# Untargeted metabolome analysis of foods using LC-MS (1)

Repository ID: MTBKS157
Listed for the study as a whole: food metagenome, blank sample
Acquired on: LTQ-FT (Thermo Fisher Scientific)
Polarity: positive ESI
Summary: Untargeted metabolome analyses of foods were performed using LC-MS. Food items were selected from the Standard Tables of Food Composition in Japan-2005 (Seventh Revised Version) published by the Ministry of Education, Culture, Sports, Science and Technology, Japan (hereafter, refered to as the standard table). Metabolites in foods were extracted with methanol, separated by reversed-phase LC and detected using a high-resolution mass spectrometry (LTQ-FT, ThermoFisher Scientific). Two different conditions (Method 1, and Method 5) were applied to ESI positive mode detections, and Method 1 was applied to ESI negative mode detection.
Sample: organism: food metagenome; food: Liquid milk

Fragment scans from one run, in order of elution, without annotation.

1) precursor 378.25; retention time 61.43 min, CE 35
strong (>30%): 360.1857 289.1757 361.1516 176.9378 329.1877 290.9396
medium (5-30%): 139.1295 227.1708 144.9095 123.0647

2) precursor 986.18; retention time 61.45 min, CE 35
strong (>30%): 888.1399 864.0226 752.1058
medium (5-30%): 659.7063 849.4030 785.4816 850.8051 856.4254 854.0128 406.4067

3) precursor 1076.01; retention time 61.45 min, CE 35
strong (>30%): 725.0497 420.2389 692.5464 578.2255
medium (5-30%): 1059.2478 576.8121

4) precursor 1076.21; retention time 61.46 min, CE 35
strong (>30%): 897.3684
medium (5-30%): 742.6544 712.4771 669.5231

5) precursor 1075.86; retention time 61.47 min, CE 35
strong (>30%): 627.1439

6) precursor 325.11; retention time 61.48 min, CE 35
strong (>30%): 268.1421 269.1804
medium (5-30%): 288.9203 307.2297
weak (<5%): 212.1244 258.8514 253.0977

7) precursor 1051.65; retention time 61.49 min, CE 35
strong (>30%): 1006.9526 855.0957 1024.0048
medium (5-30%): 994.8085 950.1411 401.8730 958.5531 600.9189 925.8785 981.1327

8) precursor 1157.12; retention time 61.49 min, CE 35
strong (>30%): 1133.6934 731.4108 489.9666
medium (5-30%): 899.3370 1034.1444 885.4889 802.3674
weak (<5%): 1155.5177

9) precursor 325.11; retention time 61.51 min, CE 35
strong (>30%): 268.1509 269.2285
medium (5-30%): 288.9872 307.1329 270.9536
weak (<5%): 212.1477 288.3011 162.8170

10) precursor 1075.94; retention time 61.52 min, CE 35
strong (>30%): 615.9235 336.8148 672.6012 993.1406

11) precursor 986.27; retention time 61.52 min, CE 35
strong (>30%): 918.0599 968.0488
medium (5-30%): 786.2777 939.0140 549.1995 430.3453 822.0792 743.4991 561.3167 943.8083

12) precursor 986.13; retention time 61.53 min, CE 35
strong (>30%): 950.1768 742.4771 969.5920 941.1116
medium (5-30%): 518.2862 927.1198 672.9142 838.3368 793.7224 755.4884

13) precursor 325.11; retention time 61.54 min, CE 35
strong (>30%): 268.1480 269.1772
medium (5-30%): 307.1808 288.8750
weak (<5%): 212.0684

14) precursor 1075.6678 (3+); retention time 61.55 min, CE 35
strong (>30%): 1944.5222 1994.2660 1968.4504 1957.4656 1951.6222 1963.4186
medium (5-30%): 1984.0177 1940.2462 1988.5663 1980.3962

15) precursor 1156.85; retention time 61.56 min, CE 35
strong (>30%): 1033.8430 439.0945 1127.5588
medium (5-30%): 942.0184 785.9843 890.0491 1096.4651 442.2074

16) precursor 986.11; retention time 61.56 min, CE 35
strong (>30%): 754.5012 929.1951 653.7380 742.4708 560.3652 939.5372 901.0308 733.1737 617.6083 864.6738

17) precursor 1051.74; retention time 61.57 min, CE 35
strong (>30%): 1029.0353 632.3928 1023.0015
medium (5-30%): 610.6599 1034.4326 709.3743 1028.1158 873.0500 524.1847

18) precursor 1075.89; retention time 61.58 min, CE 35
strong (>30%): 950.4927 742.5515 1025.7534 933.6521 883.1326

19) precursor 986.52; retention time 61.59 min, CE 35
strong (>30%): 969.8225 742.5787 972.2000 801.2914 883.9724 965.2754
medium (5-30%): 796.0009 896.9132 885.8685 960.7211

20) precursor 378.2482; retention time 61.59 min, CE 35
strong (>30%): 361.1674 342.6837 359.9989 135.1054
medium (5-30%): 144.8517 146.8613 336.6996 347.3470 329.2210 288.2612

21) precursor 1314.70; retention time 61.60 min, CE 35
strong (>30%): 1229.2720 1258.9978 1134.3385 1212.6941 1295.8944
medium (5-30%): 1006.1803 898.7992 548.7533 625.3945 709.7833

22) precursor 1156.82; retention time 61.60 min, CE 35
strong (>30%): 1088.6035 1138.9974 1123.7900 1076.5981 450.9739
medium (5-30%): 1069.5426 752.4407 1029.5740 898.9434 731.9757

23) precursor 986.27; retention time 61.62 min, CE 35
strong (>30%): 863.1967 882.1425 806.8391 942.2333 929.4352 678.4280
medium (5-30%): 900.2872 732.0588 732.9564 529.8317

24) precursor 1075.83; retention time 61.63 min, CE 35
strong (>30%): 1005.5500 863.1448
medium (5-30%): 1009.7559 1034.0383 390.7120 1057.0546

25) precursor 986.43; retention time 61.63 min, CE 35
strong (>30%): 864.6753 969.9397 901.8478 942.3018 966.4103 673.2170 957.2699 968.6267 742.6815 971.6221

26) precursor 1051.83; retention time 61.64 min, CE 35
strong (>30%): 991.6760 623.2948
medium (5-30%): 1019.0568 352.9518

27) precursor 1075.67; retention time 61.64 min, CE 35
strong (>30%): 1056.2379 618.2356 1043.1008
medium (5-30%): 630.1094 696.4252

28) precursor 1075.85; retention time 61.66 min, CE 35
strong (>30%): 1056.2787 1058.2250 954.6324
medium (5-30%): 900.4584 897.1617 920.4406 1057.0168

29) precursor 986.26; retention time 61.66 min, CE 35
strong (>30%): 969.4382 964.0712 937.2797 846.9897
medium (5-30%): 891.6594 734.2516 898.8324 865.9772 653.8033 743.2930

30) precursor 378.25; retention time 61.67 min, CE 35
strong (>30%): 360.3289 343.0842
medium (5-30%): 361.3168 145.1491 127.0951 342.3929 346.8318 143.0330 221.0879 151.1493

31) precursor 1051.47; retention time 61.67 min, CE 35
strong (>30%): 957.9523 1032.9883 391.8399 1029.2007

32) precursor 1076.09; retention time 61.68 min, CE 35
strong (>30%): 1009.5448 1056.5754 1054.6172 731.0424
medium (5-30%): 863.6459 820.4507 899.7886 792.0201 754.5344 1066.3101

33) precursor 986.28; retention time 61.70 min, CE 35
strong (>30%): 965.7695 969.3239 856.3363 870.5192
medium (5-30%): 495.6688 843.8895 940.3915 968.2675 654.5953 966.5151

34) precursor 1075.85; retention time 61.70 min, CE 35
strong (>30%): 1053.5759
medium (5-30%): 1054.9412 899.5319 1031.6335 602.8902 972.2477 1039.0415 918.2433 1003.8354

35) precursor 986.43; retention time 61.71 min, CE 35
strong (>30%): 969.4227 965.8108 926.7366
medium (5-30%): 881.6324 725.9283 834.0204 616.1724 495.9812 942.6036 410.4654

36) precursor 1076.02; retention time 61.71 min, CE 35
strong (>30%): 1053.7960 1037.0343 1014.7708 1011.4154 632.8621 863.5504
medium (5-30%): 864.8047 968.5092 294.9326

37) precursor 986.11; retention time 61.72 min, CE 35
strong (>30%): 931.0066 782.8344 632.5017 722.0480 540.4114 880.6570 864.8361 793.1776 473.4538
medium (5-30%): 805.4883

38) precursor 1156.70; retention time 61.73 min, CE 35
strong (>30%): 562.3936 1122.9069 1129.3621 1119.2384 872.9825

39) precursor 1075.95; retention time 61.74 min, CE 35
strong (>30%): 857.3282 1051.8959 785.9454 535.4166
medium (5-30%): 1036.7781 518.1536 787.8157 826.1334 576.3328 646.2191

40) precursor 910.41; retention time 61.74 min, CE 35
strong (>30%): 891.1900 775.0853
medium (5-30%): 866.6947 893.7809 821.8886 571.3236 896.9326 853.5280 859.7338 576.5601

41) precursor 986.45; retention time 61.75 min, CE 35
strong (>30%): 937.8463 965.9266 731.8213 792.0396 654.2471 385.8136
medium (5-30%): 922.6857 648.5315 843.0033 878.9288

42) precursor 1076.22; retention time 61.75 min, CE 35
strong (>30%): 1044.5498 864.5067 853.7206 937.2395 719.9547
medium (5-30%): 964.6530 371.2086 1061.3611 1036.8162 706.9127

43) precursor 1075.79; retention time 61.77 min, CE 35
strong (>30%): 576.4253 725.2844

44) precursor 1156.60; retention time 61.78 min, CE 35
strong (>30%): 924.3291

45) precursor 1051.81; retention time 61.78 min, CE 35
strong (>30%): 606.6617 1013.4270 996.7437

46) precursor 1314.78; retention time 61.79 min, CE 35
strong (>30%): 1295.9626 1293.5850 1229.6119 1151.7795
medium (5-30%): 1289.0243 1167.4708 663.5916 434.5321 1019.3380 1183.0096

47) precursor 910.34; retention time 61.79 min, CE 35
strong (>30%): 760.3812 882.0706 883.5474 817.1863 872.7729 782.5737
medium (5-30%): 577.3423 892.0276 417.3954 805.3457

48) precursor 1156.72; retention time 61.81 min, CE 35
strong (>30%): 1137.4053
medium (5-30%): 742.3926
weak (<5%): 1120.8723 453.0759

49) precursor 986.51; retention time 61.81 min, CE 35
strong (>30%): 867.5529 966.0623 968.9841 792.5583 860.2158 856.2334 916.6660 677.3038 930.4258
medium (5-30%): 863.2261

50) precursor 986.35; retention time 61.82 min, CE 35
strong (>30%): 967.2803 938.7891 884.3010 647.8303 846.3469 970.4214 865.7640 748.1749 976.2734 932.2220

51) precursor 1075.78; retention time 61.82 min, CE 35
strong (>30%): 754.3423 489.5649 965.2468 1044.2571
medium (5-30%): 1028.0557 772.9211

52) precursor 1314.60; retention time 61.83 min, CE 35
strong (>30%): 1253.0123 1218.0693 1292.6091 1097.3982 1202.8634 1083.4906
medium (5-30%): 772.6920

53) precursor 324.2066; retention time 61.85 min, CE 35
strong (>30%): 268.1695
weak (<5%): 211.9921

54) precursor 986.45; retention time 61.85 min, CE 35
strong (>30%): 966.9263 967.7236
medium (5-30%): 857.8169 825.6887 806.0231 548.3506 576.9054 897.6179 441.1224 800.3591

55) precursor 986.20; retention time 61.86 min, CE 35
strong (>30%): 965.5770
medium (5-30%): 959.6671 969.8257 742.5184 863.8591 594.1107 968.4989 430.8298 960.6702
weak (<5%): 769.3292

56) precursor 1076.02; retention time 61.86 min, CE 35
strong (>30%): 1050.9602 964.1605 844.5936 1049.5247 1059.0498
medium (5-30%): 652.9160

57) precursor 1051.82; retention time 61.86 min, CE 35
strong (>30%): 381.1727 375.7614 337.7731

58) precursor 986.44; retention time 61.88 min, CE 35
strong (>30%): 965.8254 963.9771 969.2217 965.1509
medium (5-30%): 769.0424 868.1266 731.4057 755.0308 916.2242 742.6484

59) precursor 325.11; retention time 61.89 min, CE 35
strong (>30%): 269.1934 268.1780
medium (5-30%): 307.2550 289.1997 212.1800
weak (<5%): 144.9539 192.2451

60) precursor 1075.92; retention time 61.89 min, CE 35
strong (>30%): 1037.0470 861.9901
medium (5-30%): 420.7571 682.7651 936.7914 978.3428 441.3495 1056.6112

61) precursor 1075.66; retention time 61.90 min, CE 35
strong (>30%): 1058.6304 742.9980
medium (5-30%): 1031.4551 807.4802 828.9811 624.5715 1057.3955 577.3893 939.3536

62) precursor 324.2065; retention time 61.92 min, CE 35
strong (>30%): 268.1712
weak (<5%): 212.1628

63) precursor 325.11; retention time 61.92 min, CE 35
strong (>30%): 268.2043 269.1819
medium (5-30%): 307.1380 288.9084
weak (<5%): 162.8720 271.0147

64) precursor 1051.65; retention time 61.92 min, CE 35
strong (>30%): 1031.7825 1003.6521 846.1111

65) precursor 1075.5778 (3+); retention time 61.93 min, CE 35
strong (>30%): 1979.8635 1919.8334
medium (5-30%): 1968.7048 1953.3123 1988.3859 1969.8961 1996.1317 1827.3347 1990.0134 1973.7982

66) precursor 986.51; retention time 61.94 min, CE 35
strong (>30%): 969.9952 900.6821 899.6161 919.8329 864.0247 625.2600
medium (5-30%): 918.6005 903.8833 633.0521 977.3000

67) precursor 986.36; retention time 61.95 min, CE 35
strong (>30%): 943.5471 870.4703 941.7175 917.9972 957.4758 867.8995 742.3485 792.0701
medium (5-30%): 873.1770 731.3397

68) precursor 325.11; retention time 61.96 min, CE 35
strong (>30%): 268.1768 269.1916
medium (5-30%): 288.8350 307.2440
weak (<5%): 212.1357 270.9053

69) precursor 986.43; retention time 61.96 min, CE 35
strong (>30%): 965.8845 865.9110 819.5208 742.2770 926.1101
medium (5-30%): 654.4251 758.4989 966.7454 898.8203 944.7996

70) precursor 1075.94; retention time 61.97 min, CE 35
strong (>30%): 610.5785 748.0315 900.5317 1035.1096 819.7351 1018.3906 916.6305 983.6580 781.3991 1035.9178

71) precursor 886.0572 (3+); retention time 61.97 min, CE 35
strong (>30%): 1967.6848 1938.1931 1970.6376 1995.0510 1888.1887 1977.2255
medium (5-30%): 1975.6044 1936.2445 1227.0793 947.9493

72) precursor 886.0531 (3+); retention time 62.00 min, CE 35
strong (>30%): 1999.6215 1995.1888 1981.8766 1968.6740 1966.8771 1963.8099 1972.1185 1961.9017
medium (5-30%): 1871.2411 1952.4091

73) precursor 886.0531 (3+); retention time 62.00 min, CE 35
strong (>30%): 1982.1672 1986.7833 1979.7577 1227.1743
medium (5-30%): 1966.5255 1996.8739 1937.8215 1989.8995 1995.4309 1846.5852

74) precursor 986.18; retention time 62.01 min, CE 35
strong (>30%): 965.5269 968.3047 754.4753 500.1399
medium (5-30%): 757.6337 768.3265 742.9032 731.1328 528.7219 711.5685

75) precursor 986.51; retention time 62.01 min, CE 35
strong (>30%): 929.4240 957.1772 643.8379
medium (5-30%): 732.6141 809.4144 668.4677 922.1295

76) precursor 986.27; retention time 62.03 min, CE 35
strong (>30%): 965.4077 969.6720
medium (5-30%): 828.0547 869.9957 885.7992 725.3081 567.3347 970.4390 898.5264 967.7883

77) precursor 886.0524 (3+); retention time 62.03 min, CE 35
strong (>30%): 1959.9310 1923.9241
medium (5-30%): 1942.0641 1994.4542 1956.0084 1962.4954 1989.2125 1988.4446 1856.9620 1927.1569

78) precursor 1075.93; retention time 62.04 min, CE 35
strong (>30%): 994.9557 1054.7271 994.1714 863.0131 1057.6855
medium (5-30%): 332.9728 1038.0142 1038.7932 958.6381 742.2921

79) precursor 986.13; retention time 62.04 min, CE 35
strong (>30%): 753.8717 967.7439 676.5480 828.7733 830.9160 950.0762 725.7291 715.6838 754.7908 899.4161

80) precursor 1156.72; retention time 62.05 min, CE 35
strong (>30%): 1034.3025 641.3733

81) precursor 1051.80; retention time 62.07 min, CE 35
strong (>30%): 1019.2783 1033.1379
medium (5-30%): 735.6526 967.7332 584.6240 899.6544 939.8507 460.0538

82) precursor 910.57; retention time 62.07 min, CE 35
strong (>30%): 759.8013 814.2501 568.1841 732.1054 549.3683
medium (5-30%): 847.5784 852.0869 493.3043 761.1566 314.0590

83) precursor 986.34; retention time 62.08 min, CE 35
strong (>30%): 826.2527 910.9178 961.5350 742.2701 725.4631 956.9788
medium (5-30%): 937.0453 960.5603

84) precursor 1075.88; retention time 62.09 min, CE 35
strong (>30%): 713.5167 331.8629 1023.6976 991.8635

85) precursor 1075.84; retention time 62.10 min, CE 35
strong (>30%): 726.8201 633.0615
medium (5-30%): 671.8546 1031.2941 898.8140 797.2052

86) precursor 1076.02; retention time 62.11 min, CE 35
strong (>30%): 1056.5605 548.4404 791.9380 742.1912 801.1757 725.2383 971.1705
medium (5-30%): 926.2030 633.1064 1020.6650

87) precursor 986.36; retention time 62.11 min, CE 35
strong (>30%): 875.4366 884.2336 940.7599 754.1716 917.7797 968.3269 541.9307 950.1146
medium (5-30%): 963.5215 700.2239

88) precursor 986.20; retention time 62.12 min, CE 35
strong (>30%): 879.0291 959.3428 957.4089 772.3306 951.9082 754.8481 725.5643
medium (5-30%): 742.5627 720.4897 961.3572

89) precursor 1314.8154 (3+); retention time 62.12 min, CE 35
strong (>30%): 1917.7059 1993.7761 1979.4076 1952.7795 1919.8470
medium (5-30%): 1991.3070 1998.2478 1892.1075 1296.2954 1992.2155

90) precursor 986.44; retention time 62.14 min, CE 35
strong (>30%): 881.7437 958.5819 826.8848 496.1043 957.0205
medium (5-30%): 953.4041 883.4774 696.3312 864.6335 731.4604

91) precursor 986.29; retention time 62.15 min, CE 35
strong (>30%): 964.3010 956.2493 965.8608 868.1443 942.8004 718.8997
medium (5-30%): 966.4612 673.5816 820.8956 477.9248

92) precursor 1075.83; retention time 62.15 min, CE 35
strong (>30%): 682.4759 755.4315 754.5518 1029.9932
medium (5-30%): 824.4154 900.3378 586.7644 898.3420 844.0109

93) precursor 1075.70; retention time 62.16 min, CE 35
strong (>30%): 1041.6046 1058.3184
medium (5-30%): 1032.0284 466.0933

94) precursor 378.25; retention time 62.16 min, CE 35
strong (>30%): 360.3504 342.8787 361.2204 329.1628 288.9725
medium (5-30%): 337.2160 310.9619 315.1594 183.0847 147.0908

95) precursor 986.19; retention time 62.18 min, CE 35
strong (>30%): 970.8799 548.3406 973.3408 971.5138
medium (5-30%): 981.3005 970.0620

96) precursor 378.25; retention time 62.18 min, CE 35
strong (>30%): 333.2220 361.1574 217.7556 137.1071 165.1191 197.0196 136.1648 215.1685 289.1866 134.8687

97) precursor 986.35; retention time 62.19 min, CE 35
strong (>30%): 953.5236 785.7789 921.0385 610.3606 548.8097 625.6132
medium (5-30%): 786.6515 935.3976 900.5657

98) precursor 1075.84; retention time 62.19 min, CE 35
strong (>30%): 793.3641 941.1648

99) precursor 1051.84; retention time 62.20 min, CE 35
strong (>30%): 921.3469 978.5815 656.1096

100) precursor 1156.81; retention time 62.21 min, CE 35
strong (>30%): 951.9069 1140.9454 1139.7053
medium (5-30%): 625.6400

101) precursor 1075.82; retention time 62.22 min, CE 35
strong (>30%): 972.7732
medium (5-30%): 334.7121 383.0280

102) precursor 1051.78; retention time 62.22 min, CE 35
strong (>30%): 723.4152
medium (5-30%): 604.8874 588.9768

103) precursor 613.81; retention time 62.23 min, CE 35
strong (>30%): 362.9594 343.8685 243.4385

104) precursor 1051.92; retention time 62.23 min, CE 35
strong (>30%): 1007.1638 964.9668 978.7661
medium (5-30%): 409.6816 931.8950

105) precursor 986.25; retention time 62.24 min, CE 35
strong (>30%): 939.7272 937.9076 820.0557 882.1498 774.9348 849.3651
medium (5-30%): 667.3074 441.4995 514.4082 843.1248

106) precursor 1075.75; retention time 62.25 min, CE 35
strong (>30%): 939.1345 977.1005

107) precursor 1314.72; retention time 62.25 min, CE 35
strong (>30%): 1192.3386 922.7478 771.3779 1095.3818 773.1227

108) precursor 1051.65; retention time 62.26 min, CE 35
strong (>30%): 1002.8082 1025.7119
medium (5-30%): 712.4280 516.1044 1033.4777 420.8663

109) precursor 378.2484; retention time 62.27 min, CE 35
strong (>30%): 361.1166 343.1274 360.2870 216.8095
medium (5-30%): 341.9727 175.2199 141.0244 179.1037 329.3556 313.9980

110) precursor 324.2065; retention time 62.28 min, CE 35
strong (>30%): 268.2176

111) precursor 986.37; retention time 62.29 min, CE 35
strong (>30%): 956.3301 589.9384 966.0988
medium (5-30%): 835.0863 636.5565 915.1665 781.4435 674.0135 898.0002 647.2714

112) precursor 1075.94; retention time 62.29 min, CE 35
strong (>30%): 1054.1860 1072.0817 860.4777 1064.8582
medium (5-30%): 709.5870 1054.9714

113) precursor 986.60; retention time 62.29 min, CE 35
strong (>30%): 965.3165 903.0314 828.5205 931.1807 937.5475 870.6948 742.7081 929.2753 868.0078 863.3494

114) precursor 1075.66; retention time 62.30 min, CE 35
strong (>30%): 1060.7675 916.9764

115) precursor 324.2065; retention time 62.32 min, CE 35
strong (>30%): 268.1201
weak (<5%): 212.0497

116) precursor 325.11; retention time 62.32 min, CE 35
strong (>30%): 268.1585 269.2234
medium (5-30%): 288.8795 307.2377
weak (<5%): 212.1310 271.1457 213.0440

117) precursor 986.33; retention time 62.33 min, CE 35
strong (>30%): 957.1528 907.5459 956.3990 556.9225 754.3655 865.5306 943.4174
medium (5-30%): 970.5024 548.0237 719.1577

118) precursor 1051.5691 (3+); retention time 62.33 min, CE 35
strong (>30%): 1957.7200 1966.9240 1961.4701 1984.6077 1996.7599 1929.1661 1926.0507 1999.4080
medium (5-30%): 1970.8854 1993.4496
